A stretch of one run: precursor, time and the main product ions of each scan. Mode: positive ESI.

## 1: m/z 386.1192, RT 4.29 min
ProductMz;RelativeIntensity
106.0312;7
108.0114;6
110.0387;6
153.0500;4
155.9845;9
157.0222;6
215.0700;7
229.0889;100
230.0951;33
231.1041;35
232.1081;5
293.0541;4
320.1381;6
386.1187;29

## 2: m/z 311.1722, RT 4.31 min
ProductMz;RelativeIntensity
98.9410;9
110.0389;5
111.0114;13
125.0299;11
153.0274;31
155.0560;6
156.0498;9
163.0874;6
181.0253;7
191.0831;11
193.0643;5
209.0959;100
210.1009;12
237.0905;9

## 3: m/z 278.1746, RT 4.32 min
ProductMz;RelativeIntensity
91.0186;55
105.0364;55
117.0378;60
129.0395;26
155.0582;44
178.0537;33
179.0614;35
191.0626;100
192.0688;28
203.0645;43
204.0703;30
205.0793;54
218.0885;64
233.1135;60

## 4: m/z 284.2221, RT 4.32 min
ProductMz;RelativeIntensity
110.0388;38
117.0383;68
129.0400;35
141.0409;16
143.0575;92
156.0486;14
157.0748;30
169.0770;13
171.0918;29
183.0923;17
185.1074;13
197.1100;25
211.0977;16
284.2223;100

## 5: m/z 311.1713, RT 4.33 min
ProductMz;RelativeIntensity
84.0434;6
98.9408;12
111.0120;9
125.0300;7
135.0151;7
153.0265;16
156.0509;15
163.0876;6
181.0963;12
191.0844;19
209.0962;100
210.1010;11
237.0942;18
238.0707;6

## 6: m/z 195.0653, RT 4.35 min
ProductMz;RelativeIntensity
83.0231;8
98.0251;4
109.0059;5
110.0388;26
123.0119;15
132.9282;2
138.0371;100
139.0404;4
150.9415;2
154.0471;4
195.0649;27

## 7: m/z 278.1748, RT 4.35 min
ProductMz;RelativeIntensity
91.0186;41
105.0362;56
117.0379;70
129.0396;30
155.0586;37
178.0535;36
179.0604;37
191.0632;100
203.0630;47
204.0705;33
205.0791;64
218.0892;81
233.1135;64
278.1743;29

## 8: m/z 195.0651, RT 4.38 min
ProductMz;RelativeIntensity
70.0254;2
83.0228;9
98.0260;3
109.0065;7
110.0387;29
111.0233;3
123.0117;17
132.9275;2
138.0371;100
139.0387;3
154.0457;3
184.0883;14
185.0911;3
195.0648;26

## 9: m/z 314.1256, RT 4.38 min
ProductMz;RelativeIntensity
184.0886;6
212.0862;12
268.0805;100
269.0840;15
286.0924;5

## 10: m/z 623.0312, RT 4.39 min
ProductMz;RelativeIntensity
268.0795;12
313.1163;9
331.9428;14
351.9487;10
393.9619;27
413.9686;17
415.9661;19
455.9807;21
475.9888;27
477.9836;40
540.0033;100
541.0070;11
558.0143;35
623.0308;80

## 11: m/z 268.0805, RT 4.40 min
ProductMz;RelativeIntensity
156.0540;4
184.0885;100
185.0919;13
196.0895;3
212.0860;68
213.0891;8
240.0833;2
268.0804;99

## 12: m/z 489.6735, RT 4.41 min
ProductMz;RelativeIntensity
268.0807;16
269.0847;3
305.0678;3
314.0727;14
319.0843;9
328.0895;35
329.0924;4
333.1006;35
334.1022;4
342.1056;100
343.1086;13
344.1030;2
388.0981;3
489.6722;10

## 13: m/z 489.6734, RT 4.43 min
ProductMz;RelativeIntensity
268.0810;15
269.0843;3
305.0681;3
314.0731;14
319.0850;9
328.0897;35
329.0924;4
333.1005;34
334.1015;4
342.1059;100
343.1087;12
344.1036;2
388.0981;4
489.6732;9

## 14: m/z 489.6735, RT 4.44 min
ProductMz;RelativeIntensity
268.0807;15
269.0842;3
305.0682;3
314.0732;14
319.0843;9
328.0894;36
329.0918;4
333.1006;34
334.1022;4
342.1057;100
343.1085;13
344.1034;2
388.0986;3
489.6731;9

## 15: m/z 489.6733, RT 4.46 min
ProductMz;RelativeIntensity
268.0806;16
269.0841;3
305.0683;3
314.0731;15
319.0843;9
328.0894;38
329.0921;5
333.1005;34
334.1021;4
342.1059;100
343.1087;13
344.1030;2
388.0982;4
489.6729;9

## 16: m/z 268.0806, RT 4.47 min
ProductMz;RelativeIntensity
156.0542;5
184.0887;100
185.0921;12
196.0894;3
212.0863;62
213.0894;7
268.0806;83

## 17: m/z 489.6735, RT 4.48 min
ProductMz;RelativeIntensity
268.0812;16
269.0851;2
305.0689;2
314.0725;15
319.0847;8
328.0896;39
329.0926;5
333.1006;31
334.1007;4
336.1092;3
342.1059;100
343.1080;11
388.0984;4
489.6732;6

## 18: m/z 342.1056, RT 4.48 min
ProductMz;RelativeIntensity
184.0898;5
212.0865;12
268.0806;100
269.0834;20
276.0732;4
286.0925;6
313.1163;3
314.0705;6
316.0713;3
319.0841;3
328.0883;11
333.1037;3
334.0841;5
342.1057;7

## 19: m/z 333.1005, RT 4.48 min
ProductMz;RelativeIntensity
212.0865;8
258.0634;6
268.0807;100
269.0838;18
276.0753;11
280.0490;5
286.0924;6
294.0866;10
298.0609;7
308.0762;54
309.0799;6
314.0729;22
316.0723;16
328.0885;19

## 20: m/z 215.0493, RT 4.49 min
ProductMz;RelativeIntensity
102.9728;13
107.0161;8
110.0381;18
120.9850;7
132.9278;11
150.9420;11
156.0517;9
162.0662;26
184.0884;70
185.0914;12
190.0626;10
190.0992;8
212.0858;100
213.0887;15

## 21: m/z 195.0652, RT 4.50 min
ProductMz;RelativeIntensity
69.0047;2
70.0255;3
83.0233;9
98.0253;3
109.0067;3
110.0384;32
123.0125;18
132.9291;2
138.0372;100
139.0398;4
150.9421;2
154.0455;4
184.0888;12
195.0652;22

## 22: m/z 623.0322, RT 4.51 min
ProductMz;RelativeIntensity
289.9295;7
331.9419;11
351.9485;10
393.9625;23
413.9704;15
415.9644;18
455.9814;22
457.9781;7
475.9883;24
477.9839;41
540.0036;100
541.0045;9
558.0146;31
623.0320;83

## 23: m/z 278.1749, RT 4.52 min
ProductMz;RelativeIntensity
91.0185;38
105.0364;53
117.0383;60
155.0586;40
178.0530;25
179.0610;40
191.0619;100
192.0696;26
203.0627;37
204.0704;29
205.0786;53
218.0877;68
233.1131;67
278.1728;30

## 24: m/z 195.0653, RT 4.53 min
ProductMz;RelativeIntensity
69.0046;3
83.0232;10
98.0254;3
109.0079;3
110.0382;29
123.0118;17
138.0372;100
139.0412;4
154.0449;4
184.0886;5
195.0650;21

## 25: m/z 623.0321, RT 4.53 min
ProductMz;RelativeIntensity
289.9289;9
331.9424;14
351.9497;8
393.9621;25
413.9698;16
415.9648;14
455.9823;21
457.9787;8
475.9897;21
477.9841;40
540.0037;100
541.0065;8
558.0142;31
623.0322;77

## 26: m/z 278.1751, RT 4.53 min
ProductMz;RelativeIntensity
91.0186;46
105.0365;46
117.0390;44
155.0586;33
178.0535;25
179.0611;31
191.0623;100
193.0773;20
203.0633;33
204.0709;34
205.0785;56
218.0885;69
233.1133;63
278.1744;22

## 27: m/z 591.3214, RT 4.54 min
ProductMz;RelativeIntensity
91.0196;3
105.0396;4
117.0377;3
155.0601;3
191.0623;3
227.0912;3
233.1129;18
234.1183;5
278.1744;100
279.1771;30
280.1807;5
336.1088;33
337.1106;6
342.8997;3

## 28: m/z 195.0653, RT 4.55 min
ProductMz;RelativeIntensity
69.0044;2
70.0258;3
83.0226;9
95.0141;4
98.0259;2
109.0068;6
110.0385;25
120.9964;4
123.0119;15
138.0371;100
139.0394;4
154.0467;4
195.0646;26

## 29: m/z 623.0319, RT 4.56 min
ProductMz;RelativeIntensity
289.9285;9
331.9417;13
351.9500;8
393.9625;25
413.9714;14
415.9644;13
455.9834;20
457.9759;7
475.9881;22
477.9852;41
540.0036;100
541.0070;11
558.0145;35
623.0327;82

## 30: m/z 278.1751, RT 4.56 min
ProductMz;RelativeIntensity
91.0184;46
105.0362;51
117.0379;57
129.0399;34
178.0532;41
179.0603;40
191.0624;100
192.0681;31
203.0630;32
204.0724;32
205.0794;60
218.0879;81
233.1129;74
278.1742;31

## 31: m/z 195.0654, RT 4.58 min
ProductMz;RelativeIntensity
69.0056;2
83.0230;9
98.0257;4
109.0063;5
110.0386;30
120.9974;4
123.0118;21
138.0372;100
139.0406;6
154.0461;3
195.0648;27

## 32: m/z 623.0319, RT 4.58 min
ProductMz;RelativeIntensity
289.9276;6
331.9421;13
351.9503;10
393.9618;23
413.9688;13
415.9646;15
455.9812;21
457.9786;6
475.9894;25
477.9843;42
540.0027;100
541.0037;10
558.0142;33
623.0316;84

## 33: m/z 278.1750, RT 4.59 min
ProductMz;RelativeIntensity
91.0187;53
105.0360;55
117.0378;75
129.0389;20
155.0582;35
178.0529;34
179.0608;34
191.0626;100
203.0638;36
204.0711;42
205.0793;49
218.0879;77
233.1131;58
278.1743;31

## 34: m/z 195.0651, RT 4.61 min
ProductMz;RelativeIntensity
70.0262;3
83.0229;11
98.0249;4
109.0074;4
110.0383;34
120.9994;2
123.0117;18
132.9275;3
138.0373;100
139.0397;4
154.0461;5
195.0648;27

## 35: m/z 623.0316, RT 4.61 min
ProductMz;RelativeIntensity
289.9294;8
331.9422;14
351.9485;8
393.9623;26
413.9689;17
415.9657;14
455.9805;18
457.9755;6
475.9882;24
477.9840;36
540.0035;100
541.0057;8
558.0144;32
623.0312;79

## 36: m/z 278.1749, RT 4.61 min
ProductMz;RelativeIntensity
91.0185;53
105.0360;44
117.0383;48
155.0586;33
178.0521;28
179.0609;38
191.0626;100
192.0685;27
203.0647;39
204.0720;37
205.0786;61
218.0882;72
233.1127;71
278.1732;30

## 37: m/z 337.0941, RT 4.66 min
ProductMz;RelativeIntensity
70.0242;18
98.9410;32
110.0389;56
130.9684;14
274.9608;12
292.9666;19
308.0760;100
309.0805;20

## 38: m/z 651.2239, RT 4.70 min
ProductMz;RelativeIntensity
244.1136;2
336.1082;92
337.0938;100
338.0973;21
339.0968;3

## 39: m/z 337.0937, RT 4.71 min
ProductMz;RelativeIntensity
70.0263;40
84.0448;23
98.9416;30
110.0387;100
116.9518;16
120.0490;25
130.9708;18
244.1486;19
256.9451;26
266.1469;14
274.9611;18
308.0746;89
309.0793;20

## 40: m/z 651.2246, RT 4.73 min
ProductMz;RelativeIntensity
244.1124;2
336.1086;100
337.0939;80
338.0960;18
339.1008;2

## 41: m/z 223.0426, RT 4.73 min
ProductMz;RelativeIntensity
73.0081;6
132.9835;8
150.9944;6
169.0084;10
190.9778;97
191.9785;10
196.9534;11
198.9318;6
207.0112;72
208.0119;9
208.9904;100
209.9910;17
210.9908;10
214.9626;6

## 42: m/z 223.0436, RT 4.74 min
ProductMz;RelativeIntensity
73.0081;7
150.9960;6
162.9442;5
169.0094;5
190.9788;70
191.9762;10
192.9739;6
196.9523;12
207.0120;47
208.0090;8
208.9909;100
209.9928;13
210.9862;10
214.9643;8

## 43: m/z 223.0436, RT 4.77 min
ProductMz;RelativeIntensity
98.9414;5
100.9385;5
150.9984;13
169.0092;7
188.9660;5
190.9778;86
191.9768;11
192.9758;9
207.0101;70
208.9905;100
209.9893;8
210.9737;5
210.9880;8

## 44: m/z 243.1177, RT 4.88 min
ProductMz;RelativeIntensity
70.0276;4
71.9115;4
98.0246;7
98.9409;100
102.9363;4
103.0190;5
116.9540;40
120.0505;18
134.9675;24
139.9715;3
152.9799;8
154.0485;9

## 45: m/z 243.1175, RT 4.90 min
ProductMz;RelativeIntensity
91.0180;3
98.9404;100
116.9538;36
120.0505;15
124.0573;5
134.9668;18
138.9592;3
139.9729;5
148.0591;4
152.9792;5
154.0476;9

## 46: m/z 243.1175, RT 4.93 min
ProductMz;RelativeIntensity
70.0250;5
98.0254;5
98.9406;100
102.9341;6
110.0398;5
116.9543;36
120.0498;13
124.0572;7
126.0475;3
134.9684;17
152.9791;8
154.0470;21
172.9138;3

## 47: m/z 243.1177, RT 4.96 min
ProductMz;RelativeIntensity
98.0271;4
98.9407;100
100.9396;4
116.9542;46
120.0492;11
124.0558;6
134.9682;19
139.9744;6
152.9818;5
154.0465;8
172.0858;5

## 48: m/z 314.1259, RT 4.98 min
ProductMz;RelativeIntensity
184.0890;9
212.0861;14
213.0900;4
225.0252;4
268.0804;100
269.0830;18
286.0914;7

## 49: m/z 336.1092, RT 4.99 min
ProductMz;RelativeIntensity
98.9403;6
104.9605;4
110.0383;9
129.0708;2
130.0546;3
195.0653;2
248.1342;2
308.0750;13
336.1095;100

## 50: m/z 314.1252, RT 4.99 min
ProductMz;RelativeIntensity
184.0869;8
212.0861;16
213.0894;3
225.0238;2
268.0799;100
269.0850;12
286.0917;8

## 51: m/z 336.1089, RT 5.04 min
ProductMz;RelativeIntensity
70.0240;3
84.0440;4
98.9390;4
104.9597;4
120.0525;3
130.0569;3
193.0689;3
244.1410;4
308.0746;11
336.1097;100

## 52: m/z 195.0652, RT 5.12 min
ProductMz;RelativeIntensity
70.0257;4
81.0064;2
83.0231;9
98.0263;4
109.0076;5
110.0384;32
111.0235;2
111.0406;2
123.0122;12
124.0818;3
138.0369;100
139.0386;4
154.0461;3
195.0642;26

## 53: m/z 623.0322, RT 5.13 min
ProductMz;RelativeIntensity
289.9278;8
331.9424;13
351.9506;10
393.9627;24
413.9692;15
415.9643;12
455.9821;20
457.9753;7
475.9885;24
477.9849;39
540.0036;100
541.0067;10
558.0157;30
623.0310;80

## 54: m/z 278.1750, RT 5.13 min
ProductMz;RelativeIntensity
91.0177;26
105.0364;60
117.0387;78
129.0407;28
155.0597;41
178.0537;31
179.0620;36
191.0624;100
203.0645;41
204.0728;41
205.0785;60
218.0882;71
233.1126;71
278.1743;38

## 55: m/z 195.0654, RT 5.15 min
ProductMz;RelativeIntensity
83.0235;5
98.0256;5
109.0059;4
110.0385;28
111.0415;2
123.0117;21
124.0814;3
138.0373;100
139.0403;5
154.0466;4
195.0647;26

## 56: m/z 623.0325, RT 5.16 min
ProductMz;RelativeIntensity
269.9218;7
289.9289;8
331.9419;14
351.9494;9
393.9620;22
413.9697;16
415.9658;15
455.9816;20
475.9884;22
477.9843;39
540.0032;100
541.0054;11
558.0135;32
623.0316;83

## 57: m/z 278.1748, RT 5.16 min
ProductMz;RelativeIntensity
91.0176;48
105.0362;71
117.0383;53
129.0395;30
155.0584;42
178.0540;37
179.0603;49
191.0619;100
203.0631;47
204.0709;44
205.0800;56
218.0886;82
233.1131;65
278.1742;35

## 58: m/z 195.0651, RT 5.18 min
ProductMz;RelativeIntensity
69.0048;3
70.0255;3
72.0411;2
83.0226;9
98.0255;5
109.0060;5
110.0387;31
123.0117;24
138.0375;100
139.0407;5
154.0467;3
195.0649;24

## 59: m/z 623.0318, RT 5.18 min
ProductMz;RelativeIntensity
289.9293;7
331.9430;14
351.9482;11
393.9615;24
413.9691;15
415.9656;16
455.9818;20
457.9754;6
475.9896;24
477.9845;36
540.0029;100
541.0060;10
558.0132;34
623.0317;83

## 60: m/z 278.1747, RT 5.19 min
ProductMz;RelativeIntensity
91.0181;60
105.0365;58
117.0374;66
129.0401;27
155.0585;46
179.0606;41
191.0633;100
192.0670;25
203.0645;34
204.0716;34
205.0795;54
218.0895;80
233.1131;87
278.1737;32

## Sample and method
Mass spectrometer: impact HD
Run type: pooled QC
Project: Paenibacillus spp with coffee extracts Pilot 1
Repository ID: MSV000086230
